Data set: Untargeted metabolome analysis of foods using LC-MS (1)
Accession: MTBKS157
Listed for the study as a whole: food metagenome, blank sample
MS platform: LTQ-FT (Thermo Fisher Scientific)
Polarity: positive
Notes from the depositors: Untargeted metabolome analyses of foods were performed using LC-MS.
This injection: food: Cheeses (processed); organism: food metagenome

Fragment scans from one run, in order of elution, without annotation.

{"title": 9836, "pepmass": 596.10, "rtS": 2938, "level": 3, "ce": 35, "masses": [245.1533, 295.0875, 394.0865, 473.8339, 510.9502, 522.5444, 546.4698, 560.3762, 581.8719, 582.4750], "heights": [140, 138, 173, 369, 216, 807, 761, 455, 914, 999]}

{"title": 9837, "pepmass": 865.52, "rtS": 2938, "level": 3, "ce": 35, "masses": [621.5386, 718.5995, 837.5314, 848.5265], "heights": [66, 37, 999, 52]}

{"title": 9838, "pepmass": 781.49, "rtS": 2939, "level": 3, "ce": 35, "masses": [342.2246, 427.3912, 455.3074, 583.3609, 651.2020, 654.4911, 682.4335, 753.5399, 763.6832, 764.5812], "heights": [117, 60, 218, 435, 172, 74, 999, 699, 147, 799]}

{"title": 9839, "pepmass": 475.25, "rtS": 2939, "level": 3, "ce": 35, "masses": [199.0230, 226.9841, 249.1490, 298.0418, 326.1485, 378.0763, 457.2338], "heights": [113, 585, 131, 31, 999, 39, 105]}

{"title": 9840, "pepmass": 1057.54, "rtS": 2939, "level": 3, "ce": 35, "masses": [453.2374, 455.2937, 472.4672, 566.3767, 583.3710, 809.5635, 880.6357, 908.4917, 1039.5964, 1040.5929], "heights": [180, 106, 90, 135, 999, 271, 236, 836, 128, 134]}

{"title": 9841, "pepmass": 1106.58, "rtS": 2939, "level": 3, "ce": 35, "masses": [453.1433, 583.4043, 682.4313, 809.4039, 880.4205, 908.4695, 1007.5170, 1078.6040, 1088.7665, 1089.6180], "heights": [175, 688, 375, 292, 146, 322, 999, 290, 136, 195]}

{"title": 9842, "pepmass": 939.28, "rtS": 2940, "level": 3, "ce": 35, "masses": [728.8878, 784.9099, 841.1312, 857.6359, 874.6490, 882.3124, 883.3001, 916.6039, 924.9234, 925.5543], "heights": [403, 488, 999, 989, 508, 487, 665, 412, 552, 676]}

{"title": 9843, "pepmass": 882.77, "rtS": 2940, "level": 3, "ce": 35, "masses": [732.3636, 754.0710, 760.5040, 784.5644, 818.4645, 826.2390, 832.9301, 859.7914, 868.5826, 873.7590], "heights": [299, 861, 335, 369, 999, 369, 572, 368, 835, 423]}

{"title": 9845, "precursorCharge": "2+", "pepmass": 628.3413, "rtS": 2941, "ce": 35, "masses": [475.2621, 476.2927, 554.0324, 603.3068, 653.4694, 781.4700, 782.4967, 1007.4577, 1106.5859, 1107.6436], "heights": [425, 89, 120, 110, 139, 999, 367, 44, 224, 110]}

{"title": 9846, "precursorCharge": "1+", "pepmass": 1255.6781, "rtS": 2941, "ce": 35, "masses": [583.4785, 682.4415, 781.5454, 908.5979, 1057.6105, 1106.5370], "heights": [32, 31, 225, 32, 999, 238]}

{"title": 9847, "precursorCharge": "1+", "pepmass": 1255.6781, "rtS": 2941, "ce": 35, "masses": [583.4244, 682.3852, 781.4962, 782.4875, 908.4805, 1007.5751, 1057.5632, 1058.5751, 1106.5796, 1107.7401], "heights": [31, 26, 265, 52, 25, 25, 999, 182, 270, 55]}

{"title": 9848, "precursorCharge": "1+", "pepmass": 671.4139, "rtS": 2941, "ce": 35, "masses": [473.3715, 589.0801], "heights": [999, 24]}

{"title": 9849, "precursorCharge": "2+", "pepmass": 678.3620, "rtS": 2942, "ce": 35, "masses": [491.3445, 550.4168, 596.1171, 597.0090, 621.4315, 622.4748, 735.4132, 736.4186, 865.5560, 866.5416], "heights": [146, 97, 999, 89, 203, 71, 148, 72, 275, 115]}

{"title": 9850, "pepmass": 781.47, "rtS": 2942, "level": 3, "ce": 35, "masses": [342.2687, 455.3016, 583.4866, 623.2189, 651.4401, 682.4025, 736.4901, 753.5792, 763.7574, 764.5433], "heights": [131, 302, 333, 66, 104, 999, 83, 543, 123, 648]}

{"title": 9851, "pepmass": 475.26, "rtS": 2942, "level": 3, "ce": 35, "masses": [199.1134, 226.9888, 249.1573, 297.9125, 326.2049, 344.3654, 378.0955, 429.1746, 457.3947], "heights": [136, 595, 139, 30, 999, 33, 37, 66, 98]}

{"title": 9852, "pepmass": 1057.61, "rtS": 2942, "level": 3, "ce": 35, "masses": [425.0272, 453.1732, 455.2280, 555.3514, 565.4724, 566.3503, 583.3560, 809.5563, 880.5029, 908.4294], "heights": [88, 137, 132, 99, 120, 138, 999, 278, 187, 769]}

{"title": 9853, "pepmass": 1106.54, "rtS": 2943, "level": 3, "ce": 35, "masses": [455.3172, 583.4418, 682.5938, 765.5990, 809.5522, 908.6571, 1007.6313, 1078.6824, 1088.5281, 1089.7698], "heights": [260, 754, 387, 183, 440, 875, 999, 500, 618, 400]}

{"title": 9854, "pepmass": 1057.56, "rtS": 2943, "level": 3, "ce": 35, "masses": [425.1180, 453.0997, 455.3674, 566.3021, 583.3882, 809.4924, 880.5950, 890.5031, 908.4974, 960.6404], "heights": [92, 82, 204, 126, 999, 294, 222, 84, 840, 95]}

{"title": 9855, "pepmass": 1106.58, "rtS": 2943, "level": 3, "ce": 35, "masses": [455.3514, 583.3896, 765.4552, 781.5207, 880.4827, 908.5637, 1007.5671, 1078.5686, 1088.5857, 1089.7007], "heights": [250, 583, 184, 261, 215, 434, 999, 304, 177, 292]}

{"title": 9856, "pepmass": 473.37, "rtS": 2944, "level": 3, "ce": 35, "masses": [195.1465, 217.3355, 245.0471, 279.1837, 342.2617, 360.2094, 376.2906, 386.2994, 427.5473, 455.7178], "heights": [63, 109, 387, 139, 152, 999, 828, 119, 74, 40]}

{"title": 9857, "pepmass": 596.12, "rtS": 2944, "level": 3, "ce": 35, "masses": [295.0356, 394.1599, 465.2198, 473.8472, 522.4470, 546.4683, 560.5208, 570.3021, 582.0954, 587.2225], "heights": [87, 86, 114, 108, 303, 369, 292, 81, 999, 97]}

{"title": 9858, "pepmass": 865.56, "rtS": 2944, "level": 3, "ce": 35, "masses": [533.4631, 550.4436, 621.3637, 718.5060, 820.7017, 821.6831, 837.5671, 838.5060, 848.5501], "heights": [20, 28, 47, 22, 26, 23, 999, 33, 43]}

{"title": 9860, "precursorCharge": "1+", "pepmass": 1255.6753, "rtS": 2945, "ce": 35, "masses": [583.4372, 682.5162, 781.5170, 908.4987, 1007.6147, 1057.6171, 1106.6967, 1237.7898], "heights": [28, 28, 227, 29, 33, 999, 243, 21]}

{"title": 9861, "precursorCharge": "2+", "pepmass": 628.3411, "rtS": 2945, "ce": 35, "masses": [475.2403, 476.2647, 554.0120, 603.3147, 653.4699, 781.5010, 782.5064, 1007.5054, 1106.5769, 1107.6224], "heights": [521, 98, 114, 134, 140, 999, 387, 40, 238, 112]}

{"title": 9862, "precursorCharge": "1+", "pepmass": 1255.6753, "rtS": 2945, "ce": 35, "masses": [583.4117, 682.3902, 781.5009, 782.5140, 908.5621, 1007.6172, 1057.5999, 1058.5837, 1106.5608, 1107.6017], "heights": [44, 37, 254, 54, 23, 25, 999, 268, 252, 70]}

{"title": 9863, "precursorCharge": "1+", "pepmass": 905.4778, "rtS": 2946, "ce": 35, "masses": [471.3318, 491.3218, 570.3619, 735.3856, 740.3739, 887.4844], "heights": [20, 125, 51, 999, 262, 36]}

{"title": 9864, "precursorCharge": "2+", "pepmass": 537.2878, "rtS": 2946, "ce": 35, "masses": [166.0474, 265.1510, 339.2000, 405.1646, 454.7385, 491.2954, 583.4091, 735.4297, 809.5370, 908.5051], "heights": [61, 24, 22, 23, 121, 301, 512, 53, 201, 999]}

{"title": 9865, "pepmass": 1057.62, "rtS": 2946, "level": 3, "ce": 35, "masses": [453.3027, 455.2707, 472.6838, 566.3078, 583.3937, 809.6243, 880.5057, 890.6035, 908.5312, 1039.7141], "heights": [132, 233, 175, 155, 755, 421, 136, 119, 999, 181]}

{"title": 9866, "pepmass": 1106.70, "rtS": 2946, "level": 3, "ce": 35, "masses": [425.3615, 583.4791, 781.5330, 809.6267, 880.6960, 908.5127, 912.3922, 950.6411, 1007.4967, 1078.7959], "heights": [158, 582, 159, 189, 167, 451, 163, 156, 999, 171]}

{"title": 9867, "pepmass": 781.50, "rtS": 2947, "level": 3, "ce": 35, "masses": [342.2863, 455.3212, 583.4268, 651.2459, 654.5427, 682.3932, 736.4558, 753.5624, 763.5502, 764.4882], "heights": [80, 195, 370, 128, 55, 999, 103, 629, 106, 503]}

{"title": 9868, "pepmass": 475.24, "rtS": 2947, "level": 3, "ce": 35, "masses": [199.0926, 227.0996, 248.9964, 297.9002, 326.1854, 360.1694, 457.3447], "heights": [101, 653, 118, 31, 999, 24, 138]}

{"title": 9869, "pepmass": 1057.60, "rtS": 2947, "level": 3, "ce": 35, "masses": [425.0432, 453.0738, 455.4070, 565.5271, 566.3576, 583.4553, 809.5110, 880.5579, 890.3992, 908.5604], "heights": [100, 143, 249, 59, 112, 999, 132, 252, 70, 907]}

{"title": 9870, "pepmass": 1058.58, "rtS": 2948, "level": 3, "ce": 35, "masses": [454.1633, 582.7935, 583.4735, 584.3912, 793.6494, 810.5660, 881.6445, 908.6997, 909.6219, 1041.7262], "heights": [88, 152, 294, 871, 116, 227, 343, 240, 999, 151]}

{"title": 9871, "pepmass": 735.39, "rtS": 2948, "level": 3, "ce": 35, "masses": [326.1893, 423.6207, 425.3658, 471.0393, 491.2176, 542.3245, 552.6005, 570.0817, 570.7125, 638.5339], "heights": [559, 98, 106, 210, 999, 248, 176, 999, 278, 81]}

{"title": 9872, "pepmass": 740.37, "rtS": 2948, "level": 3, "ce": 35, "masses": [379.1674, 496.2962, 570.1667, 623.2859, 641.5441, 643.2217, 669.4523, 712.2496, 712.8610, 722.4481], "heights": [516, 223, 364, 249, 388, 294, 618, 373, 420, 999]}

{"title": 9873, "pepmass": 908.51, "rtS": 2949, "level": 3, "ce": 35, "masses": [470.3801, 471.1581, 570.4029, 664.4307, 683.4580, 696.4622, 872.8055, 880.5977, 890.4968, 891.5764], "heights": [289, 174, 179, 282, 999, 255, 230, 599, 974, 824]}

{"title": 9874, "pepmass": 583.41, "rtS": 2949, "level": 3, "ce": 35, "masses": [226.2909, 245.2363, 339.0544, 358.3282, 373.4469, 469.2892, 470.5409, 472.3599, 555.3762, 566.5364], "heights": [72, 123, 69, 239, 144, 228, 117, 109, 134, 999]}

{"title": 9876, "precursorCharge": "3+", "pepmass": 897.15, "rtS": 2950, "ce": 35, "masses": [1894.8234, 1944.7089, 1955.6676, 1967.5438, 1974.6293, 1982.9144, 1985.3527, 1986.8544, 1988.1165, 1991.9362], "heights": [183, 999, 180, 560, 185, 526, 269, 320, 197, 432]}

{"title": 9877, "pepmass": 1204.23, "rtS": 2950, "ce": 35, "masses": [752.6857, 894.5420, 994.6831, 1082.2310, 1118.8652, 1167.5259, 1175.6207, 1185.5310, 1186.7546, 1187.8699], "heights": [249, 215, 230, 254, 300, 463, 253, 999, 933, 347]}

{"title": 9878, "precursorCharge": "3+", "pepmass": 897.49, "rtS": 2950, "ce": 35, "masses": [1871.7643, 1926.4705, 1934.5609, 1964.1472, 1974.6549, 1975.9998, 1977.9127, 1982.4205, 1986.5780, 1989.6737], "heights": [560, 439, 999, 243, 234, 347, 952, 237, 252, 641]}

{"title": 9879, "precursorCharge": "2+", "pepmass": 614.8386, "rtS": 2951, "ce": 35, "masses": [322.3047, 435.4388, 532.3134, 588.9942, 602.8454, 605.8813, 725.5391, 794.5170, 907.4529, 1063.6899], "heights": [286, 155, 999, 198, 103, 169, 177, 214, 712, 739]}

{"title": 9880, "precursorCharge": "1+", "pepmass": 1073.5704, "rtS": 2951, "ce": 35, "masses": [491.3120, 583.4765, 683.4117, 735.4102, 809.5383, 845.5076, 863.4894, 908.5703, 960.5276, 1009.6523], "heights": [321, 346, 140, 999, 236, 207, 230, 866, 197, 518]}

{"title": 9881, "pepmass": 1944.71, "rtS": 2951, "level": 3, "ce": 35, "masses": [1688.9182, 1749.6021, 1860.0608, 1889.0122, 1898.3193, 1909.8694, 1910.6572, 1921.0586, 1927.9346, 1940.1428], "heights": [349, 191, 264, 183, 127, 93, 999, 401, 665, 98]}

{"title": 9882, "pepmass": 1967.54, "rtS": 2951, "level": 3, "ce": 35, "masses": [1815.1057, 1898.4189, 1903.5603, 1919.4958, 1925.2764, 1931.4814, 1955.5017, 1960.1697, 1961.9729, 1963.9109], "heights": [354, 812, 511, 223, 355, 478, 306, 242, 999, 350]}

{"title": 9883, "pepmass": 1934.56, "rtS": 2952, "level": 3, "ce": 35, "masses": [1807.0725, 1823.3479, 1865.9773, 1877.1936, 1883.4019, 1906.5044, 1912.1335, 1913.1897, 1929.0320, 1930.1655], "heights": [97, 175, 84, 399, 149, 999, 67, 167, 92, 135]}

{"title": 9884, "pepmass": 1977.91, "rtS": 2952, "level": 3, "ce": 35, "masses": [1815.6418, 1877.0322, 1896.7434, 1927.1121, 1949.6050, 1950.4236, 1960.6780, 1968.5100, 1970.6467, 1973.7637], "heights": [143, 81, 257, 999, 288, 147, 89, 533, 168, 169]}

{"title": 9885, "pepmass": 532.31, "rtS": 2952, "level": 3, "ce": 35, "masses": [379.8278], "heights": [999]}

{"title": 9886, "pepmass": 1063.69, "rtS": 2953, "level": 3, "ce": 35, "masses": [285.8339, 457.1893, 823.7263], "heights": [665, 263, 999]}

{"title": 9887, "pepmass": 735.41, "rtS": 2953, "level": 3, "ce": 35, "masses": [227.0284, 326.2411, 453.1365, 471.4684, 491.3668, 542.4177, 552.4551, 570.3145, 638.7936, 717.4687], "heights": [115, 294, 105, 168, 999, 70, 178, 987, 61, 134]}

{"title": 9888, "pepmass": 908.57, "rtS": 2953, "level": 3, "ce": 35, "masses": [570.3932, 583.4921, 664.4944, 683.5402, 696.2631, 791.5600, 809.4881, 880.4970, 890.6106, 891.5178], "heights": [145, 206, 262, 999, 140, 219, 166, 643, 689, 783]}

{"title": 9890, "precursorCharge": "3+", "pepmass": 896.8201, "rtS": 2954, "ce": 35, "masses": [980.9675, 1182.2130, 1635.7780, 1919.1498, 1920.1791, 1946.2704, 1959.9662, 1985.3312, 1992.1932, 1994.9032], "heights": [227, 999, 242, 415, 473, 257, 453, 235, 263, 332]}

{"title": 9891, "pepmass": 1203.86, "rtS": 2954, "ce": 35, "masses": [576.9167, 677.6180, 783.1979, 993.1450, 1117.4553, 1165.3137, 1166.1172, 1177.5413, 1185.3691, 1186.6917], "heights": [236, 302, 263, 234, 425, 289, 570, 556, 999, 679]}

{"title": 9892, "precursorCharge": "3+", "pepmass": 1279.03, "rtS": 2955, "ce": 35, "masses": [1819.8373, 1850.8446, 1896.6267, 1912.2528, 1951.9125, 1965.6229, 1975.1100, 1981.2028, 1991.3280, 1998.4196], "heights": [94, 106, 138, 139, 91, 202, 85, 414, 223, 999]}

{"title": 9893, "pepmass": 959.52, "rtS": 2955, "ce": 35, "masses": [583.4646, 676.1812, 715.2202, 827.6368, 828.4455, 871.6498, 921.8281, 926.3919, 931.0695, 940.7288], "heights": [762, 283, 213, 999, 345, 441, 395, 737, 289, 210]}

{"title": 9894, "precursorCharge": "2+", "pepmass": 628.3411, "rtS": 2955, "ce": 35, "masses": [411.4567, 444.1109, 498.4238, 556.3373, 583.7628, 611.3583, 781.5935, 851.3454, 882.3076, 1106.8062], "heights": [612, 601, 998, 823, 999, 680, 561, 481, 490, 561]}

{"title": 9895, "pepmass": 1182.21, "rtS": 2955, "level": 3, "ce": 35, "masses": [494.4535, 710.5233, 711.5298, 751.2328, 857.4902, 864.4543, 874.2922, 1117.6460, 1135.2296, 1135.8494], "heights": [381, 662, 546, 369, 432, 761, 364, 593, 999, 634]}

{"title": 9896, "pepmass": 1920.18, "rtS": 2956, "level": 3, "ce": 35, "masses": [1786.6272, 1846.4988, 1886.4553, 1895.0969, 1895.8015, 1897.3896, 1900.3394, 1902.4207, 1911.0803, 1912.8730], "heights": [71, 72, 94, 88, 999, 133, 147, 215, 95, 137]}

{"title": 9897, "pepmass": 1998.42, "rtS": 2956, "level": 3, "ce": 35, "masses": [1778.5613, 1944.8765, 1948.9797, 1959.6365, 1973.9749, 1975.8525, 1976.6125, 1982.5281, 1985.1726, 1987.7380], "heights": [265, 576, 150, 912, 999, 200, 158, 187, 656, 391]}

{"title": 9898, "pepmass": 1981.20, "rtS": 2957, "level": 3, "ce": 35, "masses": [1926.1697, 1933.6235, 1938.5500, 1943.3403, 1955.0188, 1964.9358, 1966.6113, 1968.1548, 1970.7690, 1974.3054], "heights": [393, 999, 484, 211, 214, 235, 235, 958, 178, 443]}

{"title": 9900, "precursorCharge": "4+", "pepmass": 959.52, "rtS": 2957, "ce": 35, "masses": [1879.0826, 1893.6796, 1910.7375, 1932.1008, 1941.1808, 1946.1425, 1959.1979, 1963.0834, 1970.9045, 1996.5173], "heights": [543, 973, 745, 590, 555, 579, 643, 999, 471, 723]}

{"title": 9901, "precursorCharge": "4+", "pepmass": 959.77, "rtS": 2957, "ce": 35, "masses": [1934.8124, 1951.0238, 1959.5765, 1965.6637, 1968.3248, 1973.4532, 1976.9960, 1986.7629, 1990.5715, 1996.2249], "heights": [999, 162, 806, 116, 132, 142, 135, 140, 166, 129]}

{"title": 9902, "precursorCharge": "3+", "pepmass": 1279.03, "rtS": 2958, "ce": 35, "masses": [1872.7775, 1919.1575, 1960.1394, 1967.1824, 1968.8754, 1972.1605, 1972.8192, 1974.6046, 1985.0846, 1985.8215], "heights": [779, 421, 679, 703, 639, 438, 999, 458, 564, 823]}

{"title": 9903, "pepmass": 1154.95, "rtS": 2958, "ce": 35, "masses": [923.7847, 1036.8086, 1054.3374, 1054.9475, 1055.7710, 1073.8479, 1110.1689, 1135.9619, 1136.7802, 1137.8420], "heights": [269, 304, 503, 480, 301, 388, 396, 619, 999, 747]}

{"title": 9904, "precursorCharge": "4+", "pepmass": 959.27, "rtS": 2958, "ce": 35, "masses": [827.5354, 988.0840, 1002.8850, 1306.7560, 1503.7896, 1934.9486, 1944.2999, 1950.5509, 1987.9114, 1999.0577], "heights": [275, 270, 280, 172, 612, 582, 221, 999, 206, 416]}

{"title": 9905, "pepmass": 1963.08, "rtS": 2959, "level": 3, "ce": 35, "masses": [1816.5076, 1844.7830, 1917.1316, 1925.4968, 1926.6062, 1947.3860, 1950.2786, 1951.9885, 1954.3362, 1957.6299], "heights": [459, 176, 228, 150, 170, 164, 999, 425, 954, 195]}

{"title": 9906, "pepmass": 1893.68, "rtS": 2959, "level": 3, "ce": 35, "masses": [1793.4565, 1800.0361, 1825.7285, 1859.7684, 1863.9723, 1876.7004, 1878.7258, 1879.4508, 1885.9735, 1888.1761], "heights": [897, 205, 721, 229, 690, 353, 999, 228, 437, 629]}

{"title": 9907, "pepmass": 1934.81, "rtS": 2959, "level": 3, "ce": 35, "masses": [1762.1489, 1834.4441, 1836.2070, 1883.1953, 1889.0198, 1892.2749, 1896.2673, 1921.2307, 1924.3425, 1932.6189], "heights": [128, 107, 205, 123, 85, 999, 103, 208, 107, 305]}

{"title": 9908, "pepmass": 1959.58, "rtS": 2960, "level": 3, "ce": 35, "masses": [1862.4080, 1882.4678, 1889.0947, 1903.0115, 1904.9297, 1916.0769, 1923.2747, 1937.4456, 1944.2634, 1954.3679], "heights": [145, 270, 142, 165, 444, 158, 237, 999, 655, 481]}

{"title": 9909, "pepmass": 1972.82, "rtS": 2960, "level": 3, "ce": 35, "masses": [1809.8210, 1834.4202, 1858.6357, 1914.7913, 1921.6118, 1925.2578, 1929.1414, 1939.8069, 1955.9304, 1961.9734], "heights": [358, 82, 121, 153, 493, 296, 134, 415, 149, 999]}

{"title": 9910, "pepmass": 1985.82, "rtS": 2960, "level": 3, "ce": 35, "masses": [1878.3694, 1903.4343, 1907.6799, 1925.6375, 1931.9272, 1947.1609, 1977.0547, 1980.5623, 1981.7776, 1982.5813], "heights": [79, 123, 120, 291, 149, 106, 97, 999, 311, 440]}

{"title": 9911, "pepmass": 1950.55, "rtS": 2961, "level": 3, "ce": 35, "masses": [1801.3687, 1876.1008, 1904.6731, 1908.4695, 1921.5408, 1936.4241, 1939.1252, 1943.8945, 1946.1223, 1947.3123], "heights": [204, 228, 273, 999, 202, 428, 332, 530, 567, 382]}

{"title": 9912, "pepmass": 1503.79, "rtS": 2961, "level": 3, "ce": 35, "masses": [495.4531, 651.4312, 799.0175, 877.8016, 1399.1985], "heights": [351, 814, 999, 742, 268]}

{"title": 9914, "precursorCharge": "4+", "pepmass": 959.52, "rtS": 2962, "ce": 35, "masses": [1917.2678, 1963.9636, 1966.9631, 1975.9567, 1981.4944, 1982.6951, 1985.0121, 1992.7472, 1995.6403, 1997.9070], "heights": [126, 183, 430, 471, 999, 173, 200, 149, 978, 101]}

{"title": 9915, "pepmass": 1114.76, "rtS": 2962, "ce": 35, "masses": [532.2736, 583.5244, 619.2236, 622.0654, 640.6269, 890.4298, 946.7792, 1050.9561, 1064.8414, 1084.3340], "heights": [102, 113, 165, 120, 193, 119, 124, 179, 139, 999]}

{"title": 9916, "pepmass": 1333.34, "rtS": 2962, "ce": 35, "masses": [954.6162, 1144.3994, 1203.6876, 1204.6879, 1211.3308, 1235.6169, 1290.7792, 1304.5950, 1314.9346, 1315.5886], "heights": [473, 705, 369, 881, 445, 357, 346, 489, 999, 510]}

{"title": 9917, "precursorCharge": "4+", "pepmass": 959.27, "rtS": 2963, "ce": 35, "masses": [1002.9653, 1503.8407, 1915.3126, 1921.3704, 1926.5951, 1944.9794, 1952.4801, 1980.0729, 1981.1106, 1990.9218], "heights": [180, 265, 173, 199, 346, 336, 692, 494, 775, 999]}

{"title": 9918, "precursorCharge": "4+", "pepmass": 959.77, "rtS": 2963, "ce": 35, "masses": [1905.8674, 1911.3102, 1943.0992, 1949.6688, 1965.0018, 1967.1840, 1991.0897, 1991.8998, 1995.2626, 1995.8627], "heights": [140, 179, 125, 999, 208, 132, 105, 156, 293, 165]}

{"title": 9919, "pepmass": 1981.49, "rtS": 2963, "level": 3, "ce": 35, "masses": [1849.9724, 1930.5100, 1935.2073, 1937.0803, 1939.9753, 1965.0603, 1966.1274, 1973.7834, 1976.7219, 1978.7004], "heights": [985, 420, 496, 532, 402, 396, 505, 517, 490, 999]}

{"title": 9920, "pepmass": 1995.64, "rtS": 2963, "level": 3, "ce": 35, "masses": [1868.0161, 1880.4363, 1910.0999, 1921.2966, 1932.9458, 1943.1174, 1956.6584, 1975.9885, 1990.2722, 1993.7200], "heights": [133, 95, 512, 84, 999, 100, 123, 337, 462, 75]}

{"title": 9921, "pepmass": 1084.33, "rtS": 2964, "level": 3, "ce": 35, "masses": [535.0322, 1005.4781], "heights": [637, 999]}

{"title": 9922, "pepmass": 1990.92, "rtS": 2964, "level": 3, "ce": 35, "masses": [1856.8440, 1887.9165, 1914.1738, 1932.4341, 1950.7900, 1953.2546, 1959.6072, 1965.9368, 1980.8083, 1982.7722], "heights": [140, 300, 494, 149, 390, 136, 999, 751, 135, 687]}

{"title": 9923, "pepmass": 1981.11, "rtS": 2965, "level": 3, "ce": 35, "masses": [1918.4006, 1926.2493, 1943.6321, 1952.8289, 1960.4858, 1963.6536, 1968.5032, 1972.1155, 1973.5403, 1974.7556], "heights": [132, 205, 155, 398, 266, 400, 344, 999, 445, 157]}

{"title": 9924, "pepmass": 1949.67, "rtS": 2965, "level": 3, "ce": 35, "masses": [1765.6758, 1862.9509, 1888.7444, 1914.2339, 1917.6887, 1931.8772, 1933.2554, 1937.3276, 1941.9243, 1946.3772], "heights": [175, 221, 999, 181, 160, 251, 249, 214, 149, 299]}

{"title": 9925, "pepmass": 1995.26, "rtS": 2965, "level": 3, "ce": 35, "masses": [1839.7864, 1889.8870, 1906.6248, 1925.7034, 1929.3723, 1939.1074, 1958.5757, 1970.6089, 1990.2039, 1992.0764], "heights": [213, 248, 232, 198, 999, 208, 140, 327, 356, 244]}

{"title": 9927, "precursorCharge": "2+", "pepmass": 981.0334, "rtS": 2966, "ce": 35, "masses": [326.1557, 778.5472, 1183.7356, 1189.6429, 1635.7635, 1636.8865, 1917.9934, 1922.1600, 1943.9967, 1960.7034], "heights": [99, 79, 129, 49, 999, 67, 95, 94, 51, 172]}

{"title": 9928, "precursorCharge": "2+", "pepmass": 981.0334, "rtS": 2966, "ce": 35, "masses": [825.2333, 1850.1965, 1872.3619, 1883.9230, 1898.2013, 1903.5773, 1906.2439, 1945.5311, 1956.0817, 1956.8932], "heights": [75, 107, 104, 78, 408, 122, 999, 87, 145, 72]}

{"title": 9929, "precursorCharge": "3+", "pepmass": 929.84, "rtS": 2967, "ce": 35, "masses": [834.5982, 852.4904, 901.3306, 904.1678, 968.0127, 1071.6226, 1286.6495, 1925.9147, 1976.7361, 1988.7747], "heights": [206, 544, 159, 161, 999, 249, 560, 380, 168, 266]}

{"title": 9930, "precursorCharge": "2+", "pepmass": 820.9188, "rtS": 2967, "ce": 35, "masses": [505.4385, 640.2385, 652.4250, 689.2372, 702.8276, 721.6019, 803.4609, 804.5740, 1001.3909, 1047.5511], "heights": [347, 804, 190, 298, 243, 700, 530, 235, 999, 284]}

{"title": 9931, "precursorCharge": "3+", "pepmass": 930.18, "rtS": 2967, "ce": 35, "masses": [1868.2711, 1913.8573, 1923.5472, 1955.7753, 1962.2963, 1964.7892, 1991.3982, 1992.7498, 1997.9335, 1999.0526], "heights": [430, 290, 414, 765, 321, 255, 999, 355, 323, 855]}

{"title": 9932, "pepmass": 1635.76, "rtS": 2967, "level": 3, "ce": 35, "masses": [1178.5640, 1471.9854, 1560.3228, 1601.0731], "heights": [999, 614, 483, 677]}

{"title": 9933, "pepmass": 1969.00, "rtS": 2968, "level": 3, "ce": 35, "masses": [1904.0217, 1919.1050, 1921.3433, 1942.1223, 1948.8008, 1950.9121, 1953.2532, 1954.6946, 1962.6023, 1966.4880], "heights": [290, 239, 395, 174, 147, 150, 952, 778, 182, 999]}

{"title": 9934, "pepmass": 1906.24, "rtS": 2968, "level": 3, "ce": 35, "masses": [1614.6044, 1694.1290, 1803.7477, 1821.1029, 1847.7877, 1861.0819, 1868.0082, 1872.3923, 1880.7040, 1899.8016], "heights": [344, 257, 378, 267, 269, 934, 300, 493, 300, 999]}

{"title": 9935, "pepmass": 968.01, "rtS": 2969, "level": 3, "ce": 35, "masses": [463.3761, 609.2679, 615.4332, 633.9695, 661.3035, 707.3593, 736.9717, 753.3732, 809.8397, 864.4977], "heights": [148, 143, 257, 253, 146, 134, 999, 247, 155, 414]}

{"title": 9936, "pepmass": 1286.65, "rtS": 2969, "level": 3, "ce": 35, "masses": [444.7885, 848.5859], "heights": [999, 450]}

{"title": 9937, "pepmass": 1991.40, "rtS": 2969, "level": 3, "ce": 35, "masses": [1866.1536, 1917.8083, 1919.4084, 1932.4287, 1935.0544, 1942.5742, 1954.4919, 1956.0847, 1967.2456, 1984.2698], "heights": [274, 129, 314, 165, 999, 190, 96, 176, 613, 370]}

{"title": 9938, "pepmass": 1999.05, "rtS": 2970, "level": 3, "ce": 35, "masses": [1857.2393, 1922.6096, 1933.6680, 1956.9910, 1964.7617, 1969.3550, 1972.9077, 1976.4016, 1992.1072, 1996.0403], "heights": [422, 500, 959, 237, 999, 262, 348, 436, 693, 340]}

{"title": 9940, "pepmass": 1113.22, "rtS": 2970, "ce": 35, "masses": [620.5057, 638.5386, 641.4933, 744.4975, 915.9719, 926.7339, 1015.7673, 1024.6484, 1068.6719, 1094.4429], "heights": [139, 136, 138, 287, 211, 325, 544, 179, 402, 999]}

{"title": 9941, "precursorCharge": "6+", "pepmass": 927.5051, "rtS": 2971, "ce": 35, "masses": [796.4202, 868.5250, 902.5773, 1057.7860, 1157.7258, 1895.6786, 1904.1486, 1915.9841, 1975.5612, 1978.9208], "heights": [258, 663, 711, 273, 500, 999, 931, 652, 766, 575]}

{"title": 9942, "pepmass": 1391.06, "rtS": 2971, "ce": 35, "masses": [772.5329, 795.6251, 1011.1171, 1137.8933, 1244.5867, 1291.9504, 1332.4879, 1362.6316, 1372.7058, 1373.4377], "heights": [849, 385, 628, 789, 758, 588, 948, 904, 999, 578]}

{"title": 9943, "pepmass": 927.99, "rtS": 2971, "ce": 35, "masses": [600.2930, 603.2643, 654.4534, 683.5035, 779.6232, 780.6928, 807.5292, 849.4543, 911.6288, 920.1721], "heights": [635, 144, 193, 355, 243, 193, 210, 160, 333, 999]}

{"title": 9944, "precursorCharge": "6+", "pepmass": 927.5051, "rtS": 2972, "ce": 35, "masses": [584.3361, 663.4459, 1829.4343, 1866.2889, 1958.8263, 1980.2028, 1984.9187, 1985.7247, 1988.5022, 1990.0878], "heights": [448, 399, 270, 752, 311, 299, 273, 389, 999, 484]}

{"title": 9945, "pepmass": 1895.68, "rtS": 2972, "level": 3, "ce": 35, "masses": [1666.8622, 1801.0532, 1804.2590, 1831.8806, 1859.7943, 1865.6481, 1875.7152, 1879.0237, 1879.7063, 1888.8782], "heights": [135, 207, 999, 395, 194, 89, 136, 138, 112, 116]}

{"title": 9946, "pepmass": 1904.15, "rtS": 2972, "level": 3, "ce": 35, "masses": [1040.8353, 1660.4161, 1725.9424, 1802.9861, 1820.4406, 1825.0619, 1863.9495, 1869.4548, 1890.0798, 1891.4304], "heights": [74, 41, 37, 40, 999, 44, 25, 475, 121, 53]}

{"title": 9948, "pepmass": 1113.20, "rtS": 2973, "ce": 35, "masses": [733.6558, 752.6473, 857.2557, 887.5614, 958.9524, 1036.9465, 1042.4832, 1076.7927, 1094.6448, 1096.3168], "heights": [516, 498, 521, 754, 526, 999, 742, 525, 594, 539]}

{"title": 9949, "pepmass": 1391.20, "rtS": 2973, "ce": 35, "masses": [500.7321, 766.3876, 860.4686, 926.6473, 1011.0400, 1167.2888, 1204.4589, 1306.0596, 1372.1460, 1373.0300], "heights": [926, 306, 999, 222, 508, 445, 306, 216, 884, 286]}

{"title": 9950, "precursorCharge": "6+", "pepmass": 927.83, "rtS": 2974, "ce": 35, "masses": [1904.0959, 1923.4031, 1928.4192, 1952.4602, 1953.6570, 1958.5463, 1977.4144, 1993.0138, 1998.2644, 1999.6417], "heights": [110, 133, 47, 321, 75, 64, 999, 105, 43, 46]}

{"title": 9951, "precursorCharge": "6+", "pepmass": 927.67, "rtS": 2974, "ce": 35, "masses": [682.3988, 795.4628, 796.5021, 868.7737, 870.0952, 902.4916, 1057.6235, 1942.9689, 1984.6368, 1996.6930], "heights": [353, 496, 494, 545, 376, 641, 490, 542, 800, 999]}

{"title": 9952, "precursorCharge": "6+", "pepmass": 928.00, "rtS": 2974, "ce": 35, "masses": [1864.8405, 1915.1736, 1921.3020, 1950.4493, 1961.9454, 1968.3912, 1969.5271, 1982.2292, 1986.5559, 1992.2537], "heights": [227, 271, 815, 999, 560, 471, 185, 265, 257, 855]}

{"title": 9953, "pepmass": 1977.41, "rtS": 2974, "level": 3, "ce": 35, "masses": [1730.6121, 1864.4004, 1891.3713, 1901.8010, 1918.9343, 1921.6001, 1949.0823, 1956.6829, 1960.5974, 1970.7576], "heights": [198, 113, 227, 128, 333, 213, 999, 170, 296, 465]}

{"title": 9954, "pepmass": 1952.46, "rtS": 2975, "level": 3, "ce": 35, "masses": [1775.0322, 1883.7090, 1889.5308, 1896.2480, 1915.0364, 1918.0293, 1926.6819, 1935.4377, 1945.8303, 1950.8333], "heights": [786, 284, 324, 504, 216, 465, 495, 338, 999, 319]}

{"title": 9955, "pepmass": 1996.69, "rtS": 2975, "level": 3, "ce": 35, "masses": [1902.3682, 1935.7502, 1940.4312, 1959.6472, 1973.6877, 1982.5891, 1984.7683, 1991.3469, 1993.6370, 1994.6836], "heights": [27, 77, 29, 45, 27, 999, 655, 62, 44, 379]}

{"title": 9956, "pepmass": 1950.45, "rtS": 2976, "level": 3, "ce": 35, "masses": [1774.7153, 1796.0740, 1840.7668, 1856.4983, 1889.9175, 1910.3674, 1943.2036, 1944.3328, 1945.9307, 1947.6492], "heights": [34, 55, 999, 176, 93, 176, 276, 760, 162, 344]}

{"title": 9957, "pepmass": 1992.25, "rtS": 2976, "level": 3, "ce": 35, "masses": [1931.7346, 1937.5967, 1938.5293, 1940.1758, 1954.8508, 1960.8994, 1961.8494, 1968.2683, 1980.6775, 1988.9001], "heights": [136, 613, 757, 296, 211, 157, 781, 173, 999, 232]}

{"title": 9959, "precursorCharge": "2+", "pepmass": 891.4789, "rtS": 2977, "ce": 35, "masses": [583.2269, 658.2355, 692.6114, 776.1119, 825.4417, 838.3221, 1032.7424, 1437.1520, 1719.9142, 1774.9940], "heights": [185, 119, 342, 123, 322, 134, 167, 362, 178, 999]}

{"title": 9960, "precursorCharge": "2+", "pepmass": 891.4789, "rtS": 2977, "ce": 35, "masses": [626.4635, 707.4974, 708.4905, 725.4286, 816.8996, 908.5717, 1057.5435, 1156.5760, 1179.6809, 1307.7656], "heights": [35, 337, 27, 530, 71, 26, 999, 66, 27, 46]}

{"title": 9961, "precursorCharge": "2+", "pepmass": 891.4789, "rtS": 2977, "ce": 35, "masses": [626.4887, 707.5035, 708.4620, 725.4426, 726.4390, 808.2206, 817.1180, 1057.5538, 1058.5977, 1156.5609], "heights": [46, 371, 131, 587, 172, 47, 101, 999, 456, 62]}

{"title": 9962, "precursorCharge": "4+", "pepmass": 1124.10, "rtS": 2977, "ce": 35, "masses": [1145.6071, 1847.1448, 1910.4232, 1923.1364, 1924.6742, 1937.9330, 1952.0292, 1968.3607, 1989.2029, 1997.1053], "heights": [113, 111, 214, 136, 153, 474, 653, 131, 999, 722]}

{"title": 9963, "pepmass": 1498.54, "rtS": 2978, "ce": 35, "masses": [479.0511, 684.8123, 886.4503, 904.4089, 1057.6915, 1207.5040, 1253.3254, 1260.4691, 1466.8124, 1480.8151], "heights": [509, 398, 502, 405, 752, 785, 999, 722, 935, 545]}
